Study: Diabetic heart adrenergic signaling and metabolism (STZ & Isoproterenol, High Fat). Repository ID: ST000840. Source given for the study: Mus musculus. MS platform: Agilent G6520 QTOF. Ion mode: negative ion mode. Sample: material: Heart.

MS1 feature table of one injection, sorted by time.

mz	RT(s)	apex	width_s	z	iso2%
330.928	8	6.1e2	7	-	-
336.899	9	8.3e2	84	-	-
249.036	10	6.5e2	5	-	-
188.939	13	7.0e2	24	-	-
332.273	18	8.7e2	11	-	-
828.984	18	7.1e2	14	-	-
288.909	18	6.5e2	42	-	-
198.954	19	8.1e2	5	-	-
111.003	19	5.9e2	9	-	-
196.907	20	8.9e2	7	-	-
234.999	20	6.1e2	19	-	-
291.091	23	9.6e2	20	-	-
177.041	23	7.8e2	17	-	-
230.986	23	6.5e2	13	-	-
188.943	23	5.8e2	11	-	-
120.038	24	8.1e2	21	-	-
234.925	24	7.9e2	19	-	-
845.615	25	8.7e2	24	-	-
249.037	25	6.9e2	13	-	-
152.939	25	5.7e2	23	-	-
136.933	26	9.2e2	8	-	-
407.160	26	6.1e2	11	-	-
330.920	27	7.7e2	33	-	-
272.881	29	1.2e3	6	-	-
198.956	29	8.8e2	12	-	-
265.150	30	7.5e2	9	-	-
116.072	30	6.6e2	69	-	-
162.840	30	6.5e2	23	-	-
637.202	30	6.2e2	8	-	-
193.055	31	7.0e2	37	-	-
280.984	32	6.3e2	36	-	-
198.900	33	7.0e2	11	-	-
177.040	34	9.6e2	21	-	-
465.132	35	9.3e2	33	-	-
316.883	35	9.2e2	48	-	-
249.041	35	7.7e2	10	-	-
174.060	35	7.4e2	39	-	-
613.901	35	6.5e2	67	-	-
259.923	36	8.6e2	60	-	-
171.138	36	6.6e2	33	-	-
